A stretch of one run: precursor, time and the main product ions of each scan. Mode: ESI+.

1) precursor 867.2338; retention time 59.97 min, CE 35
m/e	intensity %
619.374	44.7
621.493	51.9
707.528	30.7
766.576	35.7
794.853	31.9
796.646	30.1
802.349	32.8
813.550	41.1
835.309	42.4
849.219	100.0

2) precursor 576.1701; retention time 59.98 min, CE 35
m/e	intensity %
395.404	13.7
461.341	10.4
496.130	100.0
518.314	16.4
529.741	11.0
534.094	19.3
559.510	53.8
560.449	53.4
561.104	28.3
561.736	13.9

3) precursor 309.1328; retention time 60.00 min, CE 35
m/e	intensity %
199.143	6.5
203.138	32.7
213.141	100.0
217.015	7.9
227.044	4.9
229.131	6.1
245.081	6.2
263.025	6.4
272.974	4.7
291.083	4.1

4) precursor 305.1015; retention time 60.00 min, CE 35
m/e	intensity %
203.017	100.0

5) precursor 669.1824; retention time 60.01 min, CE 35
m/e	intensity %
221.107	100.0
284.934	4.7
287.046	75.8
329.079	11.8
382.470	12.2
383.205	48.9
420.929	6.6
625.463	4.5
650.282	4.8
651.143	21.9

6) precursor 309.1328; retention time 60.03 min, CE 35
m/e	intensity %
199.103	5.5
203.064	32.3
213.020	100.0
217.089	6.6
227.088	4.7
229.091	5.5
245.000	5.2
263.101	6.0
273.134	4.1
291.031	4.1

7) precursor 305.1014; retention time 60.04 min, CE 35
m/e	intensity %
202.987	100.0

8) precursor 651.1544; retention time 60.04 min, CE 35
m/e	intensity %
271.094	100.0
272.066	80.4
273.059	56.2
434.146	4.7
435.246	7.9
477.117	5.7
519.127	17.2
520.301	43.3
521.106	94.6
567.204	6.5

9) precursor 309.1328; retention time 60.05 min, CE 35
m/e	intensity %
203.014	5.3
204.130	25.2
213.046	18.2
214.083	100.0
218.082	6.1
228.043	5.8
230.051	6.4
246.168	5.1
264.073	4.7
292.191	10.4

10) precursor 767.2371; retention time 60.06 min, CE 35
m/e	intensity %
301.137	100.0
302.983	20.4
519.042	35.1
549.097	54.8
575.245	28.3
587.551	36.3
605.693	20.4
633.376	31.5
735.569	25.5
749.414	46.1

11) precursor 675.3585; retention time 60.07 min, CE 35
m/e	intensity %
271.076	93.7
355.015	16.7
432.979	23.8
490.149	65.6
508.066	19.0
625.415	17.6
631.127	22.1
639.302	19.3
643.262	28.9
657.284	100.0

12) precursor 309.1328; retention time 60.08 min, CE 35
m/e	intensity %
203.023	7.5
204.157	40.0
213.210	20.3
214.123	100.0
218.007	7.0
228.137	7.4
245.945	7.3
264.100	9.0
274.034	8.3
292.214	7.7

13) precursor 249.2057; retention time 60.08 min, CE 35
m/e	intensity %
100.916	7.6
114.928	36.3
116.864	9.1
172.961	100.0
175.043	14.0
190.883	6.4
193.214	4.4
203.036	6.6
221.145	5.3
231.153	36.4

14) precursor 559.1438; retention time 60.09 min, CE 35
m/e	intensity %
231.147	64.3
271.091	29.2
290.272	36.4
395.039	100.0
427.055	33.5
477.330	38.8
523.322	35.0
540.474	94.4
541.319	65.0
546.428	40.8

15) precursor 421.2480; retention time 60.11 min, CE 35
m/e	intensity %
287.186	100.0

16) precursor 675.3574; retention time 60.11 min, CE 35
m/e	intensity %
271.099	74.0
433.137	17.0
490.093	100.0
507.258	14.5
508.167	16.7
513.359	11.8
625.249	14.7
639.288	16.8
643.224	22.5
657.318	87.5

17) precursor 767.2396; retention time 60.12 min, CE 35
m/e	intensity %
301.191	57.5
519.000	27.9
549.174	38.7
551.476	18.7
560.860	18.6
587.156	16.1
605.436	79.1
731.046	51.7
748.718	73.5
749.381	100.0

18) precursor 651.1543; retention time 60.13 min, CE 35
m/e	intensity %
271.029	100.0
272.071	79.2
433.087	4.0
434.071	4.6
519.161	31.4
520.175	80.1
566.191	7.3

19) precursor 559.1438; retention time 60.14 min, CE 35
m/e	intensity %
311.046	42.0
356.839	19.7
394.807	32.3
396.775	25.8
455.111	19.7
476.977	68.7
499.680	20.8
535.131	25.1
540.334	24.4
541.303	100.0

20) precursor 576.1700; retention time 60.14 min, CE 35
m/e	intensity %
323.004	5.7
352.990	8.6
394.395	19.6
395.110	100.0
412.175	4.9
541.151	7.8
557.555	17.6
558.396	18.7
559.057	17.6

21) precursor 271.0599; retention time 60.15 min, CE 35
m/e	intensity %
120.861	8.7
145.089	15.1
152.971	100.0
203.038	23.8
225.104	26.2
229.138	22.7
239.076	8.0
243.091	15.2
252.163	27.7
253.134	58.7

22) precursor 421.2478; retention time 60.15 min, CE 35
m/e	intensity %
287.140	100.0

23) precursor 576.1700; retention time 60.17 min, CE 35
m/e	intensity %
394.986	100.0
409.178	5.3
414.211	6.1
415.164	6.0
529.572	7.7
539.389	7.1
540.618	8.3
557.503	11.8
558.572	38.6
559.360	5.8

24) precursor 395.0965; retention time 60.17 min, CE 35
m/e	intensity %
147.018	100.0
231.085	10.8
291.196	8.5
377.062	21.1

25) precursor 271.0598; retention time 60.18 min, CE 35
m/e	intensity %
119.053	13.0
152.875	100.0
153.999	7.6
203.126	12.9
211.038	10.3
224.978	17.3
229.007	29.4
243.092	9.5
252.140	23.2
253.187	54.9

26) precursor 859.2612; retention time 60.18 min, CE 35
m/e	intensity %
271.161	71.5
433.021	6.7
519.109	100.0
611.280	6.0
841.110	5.1

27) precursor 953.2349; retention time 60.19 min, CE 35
m/e	intensity %
272.036	48.9
297.083	40.5
395.318	48.4
443.421	71.1
523.275	40.6
757.602	59.2
759.477	62.0
806.063	53.4
818.450	48.9
935.324	100.0

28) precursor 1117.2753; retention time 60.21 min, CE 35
m/e	intensity %
432.236	26.3
449.278	23.5
502.993	17.7
617.275	100.0
696.981	38.7
705.132	46.8
915.488	20.6
917.449	27.4
954.270	24.2
1073.112	57.2

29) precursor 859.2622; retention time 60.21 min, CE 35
m/e	intensity %
271.160	61.4
432.984	8.4
519.094	100.0
611.174	9.0

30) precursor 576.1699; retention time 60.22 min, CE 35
m/e	intensity %
193.164	12.9
237.276	14.2
251.131	17.9
395.173	17.3
396.116	22.7
496.392	12.8
515.836	12.3
534.083	15.2
559.253	100.0
561.147	14.3

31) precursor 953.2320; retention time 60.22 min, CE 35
m/e	intensity %
287.307	23.1
469.453	22.3
505.353	21.9
609.104	44.6
664.812	25.4
776.839	20.1
844.906	20.2
851.768	36.4
934.333	26.1
935.489	100.0

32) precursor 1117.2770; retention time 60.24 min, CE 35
m/e	intensity %
477.435	34.3
598.658	34.6
617.333	100.0
648.913	66.7
649.593	38.6
706.010	46.2
817.619	55.2
1019.417	79.0
1048.908	37.0
1056.243	39.2

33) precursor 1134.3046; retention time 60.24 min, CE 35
m/e	intensity %
712.587	100.0
777.946	71.7
791.242	85.8

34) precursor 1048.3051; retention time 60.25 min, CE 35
m/e	intensity %
488.426	100.0
577.649	35.6
705.794	38.2
733.503	31.3
842.385	62.6
958.225	37.6
1012.380	50.4
1015.143	38.3
1015.792	36.7
1029.163	44.4

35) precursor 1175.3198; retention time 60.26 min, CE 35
m/e	intensity %
458.911	52.6
589.975	48.5
741.944	100.0
753.652	46.9
884.355	88.5
886.231	62.9
956.515	37.2
1038.998	40.3
1042.584	40.6
1156.342	84.1

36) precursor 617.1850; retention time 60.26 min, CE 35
m/e	intensity %
416.277	41.5
428.262	49.8
446.135	33.0
464.119	62.8
555.173	23.6
563.193	25.2
573.414	30.2
581.294	43.0
583.252	64.8
599.226	100.0

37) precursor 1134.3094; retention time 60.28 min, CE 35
m/e	intensity %
419.209	22.1
636.508	29.2
639.309	45.1
716.392	38.5
953.358	31.4
954.392	26.8
969.108	54.5
1029.666	29.1
1115.681	100.0
1116.395	24.5

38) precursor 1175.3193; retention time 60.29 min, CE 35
m/e	intensity %
509.833	25.1
623.339	96.1
705.230	33.5
803.089	85.8
846.842	68.6
974.176	100.0
1156.820	68.3

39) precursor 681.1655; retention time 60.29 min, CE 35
m/e	intensity %
258.169	6.1
286.170	11.0
287.188	10.6
301.037	100.0
302.161	98.4
506.171	4.6
549.173	21.0
550.099	61.9
596.054	6.7
664.158	9.5

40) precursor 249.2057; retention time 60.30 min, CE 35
m/e	intensity %
100.905	7.6
114.892	30.8
117.016	10.5
173.033	100.0
175.105	8.3
207.080	4.4
231.072	22.2

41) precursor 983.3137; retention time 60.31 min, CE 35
m/e	intensity %
313.094	4.8
385.189	4.9
433.118	5.1
519.118	100.0
571.285	4.6
735.193	20.0
819.188	4.6
821.243	17.6
965.078	8.4

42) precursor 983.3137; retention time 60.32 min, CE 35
m/e	intensity %
519.131	96.4
520.084	100.0
676.332	11.4
735.527	22.5
736.289	24.3
820.076	8.2
821.441	16.6
822.443	47.4
940.638	10.6
966.061	19.4

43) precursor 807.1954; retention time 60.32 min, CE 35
m/e	intensity %
271.111	91.4
519.036	33.5
559.406	39.7
577.150	61.8
595.109	44.9
762.230	56.3
763.709	100.0
775.485	41.6
788.410	93.9
789.287	63.3

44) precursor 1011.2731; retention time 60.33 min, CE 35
m/e	intensity %
409.392	20.4
537.161	24.0
689.251	30.4
721.758	18.6
745.506	30.4
847.314	19.1
881.043	48.9
934.565	100.0
992.310	56.2
993.554	96.9

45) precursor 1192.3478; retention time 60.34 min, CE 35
m/e	intensity %
352.824	26.5
720.837	34.8
746.036	80.4
835.963	64.0
868.524	54.2
882.869	62.5
972.658	79.3
1028.022	77.9
1133.826	32.7
1174.315	100.0

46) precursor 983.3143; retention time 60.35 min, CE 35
m/e	intensity %
384.896	13.8
519.146	100.0
520.076	83.1
572.298	13.8
736.322	63.5
820.149	24.0
821.348	85.5
822.387	57.7
864.082	11.1
966.454	16.0

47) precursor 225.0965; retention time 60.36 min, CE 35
m/e	intensity %
104.917	8.5
147.063	12.0
179.110	20.3
182.882	14.7
183.992	39.4
189.187	18.3
197.088	8.3
207.006	100.0
208.185	20.8
209.167	53.5

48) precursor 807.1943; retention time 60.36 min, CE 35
m/e	intensity %
271.237	87.3
301.143	40.9
519.230	72.4
559.136	39.3
577.180	64.6
595.225	80.0
762.345	100.0
788.362	99.8
789.179	65.9
790.640	64.2

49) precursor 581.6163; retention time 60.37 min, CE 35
m/e	intensity %
287.074	43.1
373.175	41.3
391.264	20.3
417.151	100.0
418.220	18.8
449.156	31.5
493.138	16.1
537.243	84.7
538.155	29.5
563.288	40.4

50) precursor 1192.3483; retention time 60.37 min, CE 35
m/e	intensity %
544.297	21.6
565.461	36.3
721.583	40.1
878.510	27.9
964.236	26.4
990.554	30.3
1028.534	81.3
1030.011	100.0
1030.662	53.0
1137.802	45.0

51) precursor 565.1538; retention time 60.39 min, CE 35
m/e	intensity %
271.122	100.0
432.990	41.2

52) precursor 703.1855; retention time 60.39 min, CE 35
m/e	intensity %
243.107	12.8
346.856	18.3
395.170	18.5
473.190	22.7
491.089	100.0
540.830	24.3
563.147	14.4
659.354	13.5
684.294	33.4
685.132	35.4

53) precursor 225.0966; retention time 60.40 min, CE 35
m/e	intensity %
146.971	10.4
164.991	11.4
179.033	16.6
182.912	17.0
183.966	41.9
188.854	15.5
197.021	14.2
206.986	100.0
208.109	28.1
209.081	58.4

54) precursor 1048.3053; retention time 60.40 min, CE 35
m/e	intensity %
676.187	19.7
696.308	22.7
739.729	22.2
810.744	30.8
883.497	24.9
927.550	24.2
951.609	22.0
1012.210	43.1
1030.383	100.0
1034.106	40.2

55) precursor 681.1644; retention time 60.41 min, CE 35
m/e	intensity %
286.064	11.3
287.184	5.8
301.086	100.0
302.109	85.6
549.042	28.7
550.075	58.0
596.168	7.6
663.536	9.9

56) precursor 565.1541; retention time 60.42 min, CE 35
m/e	intensity %
271.044	100.0
433.071	45.1

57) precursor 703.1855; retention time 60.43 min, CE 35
m/e	intensity %
231.068	9.4
237.172	12.4
455.149	8.5
490.994	100.0
617.198	13.8
658.222	10.1
666.356	9.0
670.620	13.6
684.400	29.4
685.270	22.8

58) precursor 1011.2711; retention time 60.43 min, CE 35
m/e	intensity %
456.902	53.4
563.565	73.8
840.276	76.3
844.350	39.9
848.671	95.0
878.505	42.8
913.077	39.7
979.505	39.4
989.509	76.8
992.921	100.0

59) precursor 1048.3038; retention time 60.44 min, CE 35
m/e	intensity %
313.157	36.8
706.401	68.3
721.669	45.2
963.153	63.3
985.398	45.5
986.696	62.2
987.723	46.1
1004.753	60.4
1016.534	50.2
1030.290	100.0

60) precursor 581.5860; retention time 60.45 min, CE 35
m/e	intensity %
287.162	38.4
373.135	52.2
417.176	100.0
418.113	30.7
435.201	15.2
495.162	19.3
537.346	99.5
538.346	24.0
553.524	14.9
563.252	54.2

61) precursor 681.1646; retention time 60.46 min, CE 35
m/e	intensity %
286.026	8.5
301.168	100.0
463.088	4.6
549.035	44.2
595.114	6.6

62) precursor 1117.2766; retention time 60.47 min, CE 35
m/e	intensity %
539.247	16.3
617.136	100.0
685.864	17.9
775.487	12.1
827.421	10.0
848.454	36.0
942.250	19.0
1058.398	31.4
1073.918	12.1

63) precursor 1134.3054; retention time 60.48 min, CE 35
m/e	intensity %
732.028	11.5
781.125	23.0
785.167	16.0
821.694	15.6
922.294	14.2
996.858	100.0
1034.704	47.6
1090.399	14.2

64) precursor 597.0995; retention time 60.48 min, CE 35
m/e	intensity %
301.111	19.0
302.077	9.3
303.060	23.0
389.037	26.1
417.193	9.1
432.998	100.0
511.200	9.7
515.107	12.0
553.065	81.4
579.138	56.1

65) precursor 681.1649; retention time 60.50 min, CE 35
m/e	intensity %
286.192	8.5
301.040	100.0
463.093	5.5
549.153	45.9
595.095	6.0

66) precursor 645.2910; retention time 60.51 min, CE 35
m/e	intensity %
490.254	5.3
522.187	7.5
613.197	100.0

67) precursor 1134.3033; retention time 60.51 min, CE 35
m/e	intensity %
719.297	83.8
911.559	100.0
972.502	77.0
1003.011	84.0

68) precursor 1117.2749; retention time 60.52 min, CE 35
m/e	intensity %
403.209	22.9
617.922	35.3
706.497	48.4
942.131	77.5
967.415	33.7
1067.215	39.7
1091.045	100.0
1099.554	21.0

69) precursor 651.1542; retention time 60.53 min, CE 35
m/e	intensity %
271.057	100.0
433.147	4.2
519.079	60.8
565.095	5.8

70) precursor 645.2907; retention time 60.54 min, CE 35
m/e	intensity %
490.272	4.7
522.149	7.6
595.204	4.2
613.175	100.0

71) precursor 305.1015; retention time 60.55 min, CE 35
m/e	intensity %
202.991	100.0

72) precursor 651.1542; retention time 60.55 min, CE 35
m/e	intensity %
271.058	100.0
272.108	73.9
273.063	46.0
435.058	7.4
477.143	4.8
519.141	15.8
520.276	38.0
521.116	82.0
566.978	10.3
635.214	4.7

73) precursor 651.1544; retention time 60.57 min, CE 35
m/e	intensity %
271.019	100.0
433.102	4.7
519.072	60.7
565.089	5.0

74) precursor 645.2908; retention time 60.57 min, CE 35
m/e	intensity %
491.287	4.5
523.229	5.0
614.193	100.0

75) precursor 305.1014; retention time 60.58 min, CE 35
m/e	intensity %
203.012	100.0

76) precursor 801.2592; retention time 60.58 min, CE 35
m/e	intensity %
271.121	35.1
286.130	5.5
301.154	100.0
403.296	17.1
421.181	12.9
529.194	4.6
639.345	7.1
769.443	6.2
782.491	14.3
783.317	57.7

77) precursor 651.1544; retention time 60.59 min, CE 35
m/e	intensity %
271.076	100.0
272.116	63.2
273.077	52.0
477.020	4.1
519.070	16.7
520.125	34.6
521.133	83.1
567.054	8.6
635.019	6.8

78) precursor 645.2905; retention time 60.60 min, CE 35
m/e	intensity %
491.240	4.0
523.222	5.5
613.552	15.1
614.234	100.0

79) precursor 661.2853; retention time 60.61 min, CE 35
m/e	intensity %
325.265	6.8
496.253	10.2
506.254	5.3
508.272	14.2
522.139	4.2
538.166	68.3
585.108	9.8
611.143	12.8
629.272	100.0
643.280	32.6

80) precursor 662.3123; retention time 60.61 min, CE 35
m/e	intensity %
331.232	5.5
387.081	13.2
458.091	5.5
515.356	16.4
533.205	100.0
539.139	9.3
586.742	7.4
587.391	21.0
630.281	15.7
644.241	14.8

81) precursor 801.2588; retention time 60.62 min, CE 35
m/e	intensity %
271.070	23.1
286.240	8.7
301.139	100.0
403.149	4.6
421.240	13.3
554.925	4.5
651.291	8.6
715.143	4.7
769.220	5.5
783.155	58.8

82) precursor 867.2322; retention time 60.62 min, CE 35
m/e	intensity %
271.037	80.8
323.301	49.3
481.318	80.3
563.532	47.7
567.116	45.9
572.775	74.9
684.448	71.9
691.266	100.0
732.874	61.4
766.139	56.4

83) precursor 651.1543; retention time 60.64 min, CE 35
m/e	intensity %
271.077	100.0
272.035	86.6
434.065	6.8
476.119	4.3
519.087	31.5
520.113	79.6
566.125	10.3

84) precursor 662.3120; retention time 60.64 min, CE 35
m/e	intensity %
331.132	4.6
387.178	13.6
458.088	5.4
515.231	11.6
533.285	100.0
538.385	4.5
539.151	6.3
587.341	34.0
630.177	12.7
644.145	17.7

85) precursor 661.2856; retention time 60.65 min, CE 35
m/e	intensity %
325.101	7.2
356.874	5.3
496.123	7.8
506.329	4.8
508.248	17.3
538.130	66.3
585.291	11.0
611.290	12.5
629.267	100.0
643.196	30.4

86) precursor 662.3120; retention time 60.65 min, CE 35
m/e	intensity %
387.331	7.4
388.230	6.6
459.141	5.8
516.222	10.8
533.206	30.7
534.206	100.0
587.160	6.7
588.338	30.6
631.169	10.4
645.349	14.0

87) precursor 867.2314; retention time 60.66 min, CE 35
m/e	intensity %
271.193	63.6
437.484	100.0
453.195	51.4
506.988	84.0
514.054	67.4
523.503	52.4
620.986	52.1
674.570	58.2
808.857	70.0
823.220	69.9

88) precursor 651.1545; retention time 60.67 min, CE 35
m/e	intensity %
271.134	100.0
272.088	52.6
519.105	38.6
520.115	57.3
566.172	7.0

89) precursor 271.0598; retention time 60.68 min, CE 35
m/e	intensity %
118.948	11.4
121.033	6.5
145.003	15.4
152.976	100.0
203.169	16.6
225.106	21.2
229.119	35.6
240.281	14.6
243.141	14.3
253.150	46.8

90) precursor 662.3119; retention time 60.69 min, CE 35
m/e	intensity %
388.168	8.8
515.340	6.1
516.362	14.4
533.346	43.4
534.190	100.0
563.385	5.1
587.281	5.7
588.363	23.8
631.058	8.4
645.256	18.6

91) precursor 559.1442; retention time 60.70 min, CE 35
m/e	intensity %
311.094	34.8
329.131	29.2
448.460	21.0
455.137	36.7
477.690	100.0
499.281	19.2
523.548	36.2
531.453	33.3
540.815	79.7
541.466	93.3

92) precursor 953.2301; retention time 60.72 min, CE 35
m/e	intensity %
394.947	48.1
535.615	41.7
643.620	21.9
777.143	52.1
790.475	100.0
803.419	27.9
892.990	31.0
893.633	20.7
909.319	58.2
935.619	46.7

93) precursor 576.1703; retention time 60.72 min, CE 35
m/e	intensity %
383.289	14.0
395.227	100.0
494.574	10.5
501.461	9.5
534.067	24.4
541.206	8.9
545.926	13.3
552.340	9.0
558.218	50.8
559.331	9.4

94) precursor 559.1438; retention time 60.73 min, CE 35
m/e	intensity %
293.231	32.5
311.147	55.4
425.145	30.5
469.437	39.7
522.864	39.7
530.577	30.7
531.355	44.0
540.335	100.0
541.290	86.2
545.324	33.7

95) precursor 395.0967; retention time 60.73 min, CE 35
m/e	intensity %
126.976	4.3
146.930	100.0
165.027	5.4
231.075	13.3
291.123	12.8
377.177	19.1

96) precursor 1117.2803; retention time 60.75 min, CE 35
m/e	intensity %
419.975	23.9
441.024	17.7
614.246	36.2
617.292	58.3
649.227	17.7
698.043	21.5
704.838	100.0
942.520	22.2
1018.625	60.2
1036.632	25.1

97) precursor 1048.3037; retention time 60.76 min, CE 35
m/e	intensity %
723.187	43.4
724.385	18.5
867.295	16.4
880.249	11.2
885.468	100.0
886.502	16.1
900.193	13.8
967.969	12.6
1029.357	60.1
1030.213	29.9

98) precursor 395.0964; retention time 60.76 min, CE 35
m/e	intensity %
146.997	100.0
230.965	15.6
291.143	10.4
376.362	7.0
377.277	21.3

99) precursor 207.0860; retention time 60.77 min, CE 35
m/e	intensity %
88.960	16.4
110.897	10.8
128.885	27.5
132.997	48.1
144.962	30.4
146.942	27.0
150.982	89.2
175.984	33.6
188.967	100.0
192.065	9.7

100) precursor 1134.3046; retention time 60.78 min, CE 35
m/e	intensity %
632.521	28.3
687.514	18.4
701.218	29.4
841.603	11.5
853.446	12.6
935.054	20.4
971.130	100.0
1000.575	21.7
1021.378	92.4
1097.233	31.8

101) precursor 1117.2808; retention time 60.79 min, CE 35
m/e	intensity %
540.362	16.5
617.173	27.0
649.800	18.9
705.031	100.0
705.975	57.8
745.806	19.8
816.515	21.2
1018.671	63.4
1019.350	15.1
1056.833	19.4

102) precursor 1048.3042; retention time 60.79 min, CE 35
m/e	intensity %
634.450	23.1
691.718	14.7
714.496	13.1
723.333	54.4
724.394	14.7
885.284	100.0
886.255	55.7
1026.134	30.2
1029.176	75.3
1030.543	15.3

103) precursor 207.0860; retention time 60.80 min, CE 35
m/e	intensity %
88.986	21.8
128.843	29.3
132.918	46.8
145.016	29.2
146.909	23.6
150.983	96.5
175.998	46.4
177.133	11.5
188.955	100.0
192.006	11.3

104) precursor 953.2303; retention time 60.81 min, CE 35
m/e	intensity %
305.283	63.6
363.942	70.1
394.876	83.2
455.358	80.6
790.657	53.5
792.353	69.7
794.452	61.7
910.431	100.0
922.289	44.6
935.979	60.6

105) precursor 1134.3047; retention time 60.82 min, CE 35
m/e	intensity %
632.267	52.8
642.942	69.6
948.231	100.0
1073.340	41.6
1074.412	79.0
1089.277	54.1
1116.431	52.7

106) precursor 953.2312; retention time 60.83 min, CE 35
m/e	intensity %
391.305	39.8
396.181	100.0
541.121	36.9
560.370	36.9
711.091	35.8
820.411	37.4
831.210	34.9
910.555	53.6
918.491	76.3
936.093	93.0

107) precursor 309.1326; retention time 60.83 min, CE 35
m/e	intensity %
147.011	18.4
199.110	8.0
203.122	30.1
213.018	100.0
217.125	9.9
229.157	8.9
245.144	7.3
263.098	7.6
273.028	7.4
291.107	21.0

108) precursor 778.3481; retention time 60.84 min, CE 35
m/e	intensity %
344.204	30.0
406.860	25.0
425.009	84.4
479.289	30.6
625.290	32.2
642.921	75.3
677.938	48.2
734.471	57.7
741.930	28.3
760.318	100.0

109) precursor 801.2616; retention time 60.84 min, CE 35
m/e	intensity %
286.186	9.2
287.142	6.4
301.125	100.0
302.076	55.7
651.942	7.0
784.268	10.3

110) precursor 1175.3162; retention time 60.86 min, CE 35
m/e	intensity %
408.001	77.2
854.024	57.7
863.586	52.3
887.347	55.9
905.271	40.4
907.169	71.8
931.341	44.0
993.092	28.9
1120.149	25.0
1157.369	100.0

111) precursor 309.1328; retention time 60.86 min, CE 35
m/e	intensity %
126.970	6.5
146.957	16.4
203.017	28.1
213.095	100.0
217.060	10.1
229.233	6.7
245.034	7.6
263.154	7.8
273.249	7.4
291.045	27.7

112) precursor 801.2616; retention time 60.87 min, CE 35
m/e	intensity %
286.048	10.4
287.223	11.4
301.045	100.0
302.124	64.0
783.995	12.7

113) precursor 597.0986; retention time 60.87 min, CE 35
m/e	intensity %
301.344	10.5
302.107	14.2
389.203	16.6
433.010	100.0
435.355	9.5
465.055	13.2
552.591	18.2
553.269	74.5
569.338	9.7
579.203	67.0

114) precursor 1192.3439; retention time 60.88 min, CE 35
m/e	intensity %
439.116	28.1
684.325	100.0
1029.664	89.2
1045.964	72.1
1148.203	44.1

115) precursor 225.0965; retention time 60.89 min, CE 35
m/e	intensity %
104.947	7.3
164.978	9.5
167.081	6.3
179.092	13.5
183.056	17.1
183.989	24.6
189.016	18.5
206.997	100.0
208.113	22.8
209.034	59.9

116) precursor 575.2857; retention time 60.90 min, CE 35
m/e	intensity %
429.860	5.7
485.374	4.5
494.198	100.0
494.887	5.6

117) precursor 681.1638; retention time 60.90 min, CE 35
m/e	intensity %
286.093	6.8
287.170	7.9
301.053	100.0
302.131	91.4
464.076	9.2
506.188	5.4
549.261	34.0
550.123	64.4
595.256	4.4
596.064	7.1

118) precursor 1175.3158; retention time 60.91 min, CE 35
m/e	intensity %
408.104	46.8
577.560	73.8
599.161	43.5
943.983	62.0
992.812	66.3
1010.793	90.2
1071.588	38.9
1131.635	100.0
1142.076	55.1
1156.910	84.2

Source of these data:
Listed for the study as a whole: Petroselinum crispum, blank sample
Acquired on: LTQ-FT (Thermo Fisher Scientific)
Sample: treatment: greenhouse grown; tissue: shoot; organism: Petroselinum crispum; cultivar: Paramount
Study: LC-MS analysis of parsley
